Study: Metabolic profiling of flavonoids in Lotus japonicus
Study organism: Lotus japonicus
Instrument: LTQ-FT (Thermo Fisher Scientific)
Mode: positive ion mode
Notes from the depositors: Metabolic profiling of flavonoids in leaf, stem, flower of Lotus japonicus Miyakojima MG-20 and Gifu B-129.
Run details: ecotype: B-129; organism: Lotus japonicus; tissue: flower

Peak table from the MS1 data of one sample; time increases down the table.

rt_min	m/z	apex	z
0.68	266.2325	6.6e4	-
0.74	271.1880	5.0e4	1
1.71	249.2060	8.8e4	-
3.15	249.2061	7.7e4	-
4.49	810.4157	8.5e4	2
4.57	1123.6788	5.9e4	1
4.80	249.2061	4.2e4	-
4.99	609.2813	8.5e4	-
5.17	296.9705	4.4e4	-
5.23	280.9932	6.0e4	-
5.23	333.1586	3.8e4	-
5.29	299.9639	5.9e4	-
5.49	287.1619	1.3e5	-
6.12	564.2136	2.8e5	-
6.12	490.1769	2.5e5	-
6.12	504.1926	1.2e5	1
6.12	652.2299	8.2e4	-
6.12	395.0953	7.1e4	-
6.16	455.1163	4.2e5	-
6.16	810.4155	1.1e5	1
6.20	543.1326	1.4e5	1
6.20	219.0266	1.1e5	-
6.20	522.2033	5.8e4	-
6.20	342.1397	3.8e4	-
6.24	381.0796	2.9e5	-
6.24	360.1503	1.3e5	-
6.24	705.1858	9.8e4	1
6.36	609.2812	2.3e5	1
6.36	1123.6798	1.2e5	1
6.36	810.9172	8.2e4	-
6.42	1139.6536	2.6e5	1
6.60	458.1870	1.1e6	-
6.60	620.2401	9.7e4	-
6.64	543.1326	3.0e5	1
6.64	360.1498	2.8e5	1
6.64	705.1858	1.9e5	-
6.64	325.1131	1.7e5	-
6.64	522.2033	1.5e5	-
6.64	867.2387	6.5e4	-
6.64	527.1587	5.8e4	-
6.64	543.1228	4.7e4	-
6.68	381.0796	7.8e5	1
6.68	365.1056	1.2e5	1
6.74	704.2142	3.6e5	2
6.74	875.2725	2.9e5	2
6.74	504.1927	2.0e5	1
6.74	533.1556	1.4e5	2
6.74	696.2254	1.3e5	2
6.74	867.2842	1.0e5	2
6.74	1046.3316	8.4e4	2
6.74	707.2225	6.8e4	-
6.74	723.1963	6.8e4	-
6.74	716.1974	5.6e4	-
6.74	525.1667	5.4e4	-
6.74	746.3293	5.3e4	1
6.74	875.2462	4.1e4	-
6.86	263.0162	4.3e4	-
7.27	482.1077	1.4e5	-
7.27	249.2060	4.1e4	-
7.31	809.3971	7.6e4	-
7.37	460.2028	4.1e4	-
7.41	366.2852	8.0e4	1
7.41	1218.7760	4.2e4	-
7.54	1141.6594	1.0e5	-
7.60	814.9889	5.9e4	1
7.78	381.0796	1.1e5	1
7.78	376.0383	7.2e4	-
7.85	249.2060	3.9e4	-
8.41	308.0908	7.5e4	1
8.53	249.2060	4.1e4	-
8.65	308.0912	1.4e5	1
8.77	249.2060	3.8e4	-
8.83	1139.6533	4.2e5	1
8.89	1139.6091	5.0e4	1
8.89	569.8274	4.4e4	1
9.43	249.2060	4.3e4	-
10.32	308.0912	1.6e5	-
10.58	482.1079	4.4e4	-
10.77	615.0359	7.7e4	1
10.77	376.0383	7.6e4	1
11.10	814.9887	3.8e4	-
11.50	816.9858	4.2e4	-
11.57	615.0358	7.0e4	-
11.70	249.2060	4.1e4	-
12.23	322.1067	6.5e4	-
12.29	249.2060	4.7e4	-
12.35	1139.6089	4.4e4	1
12.59	480.1139	2.1e5	-
12.68	613.1595	1.6e5	-
12.82	322.1068	1.9e5	1
12.86	279.1552	1.2e5	1
12.86	317.0957	8.5e4	-
12.86	481.1173	4.4e4	1
13.10	380.3009	1.0e5	1
13.10	474.2185	5.6e4	-
13.16	1232.7925	1.1e5	1
13.23	496.1235	4.6e4	-
13.42	249.2060	3.8e4	-
13.48	376.0383	9.2e4	-
13.48	1146.7549	3.8e4	1
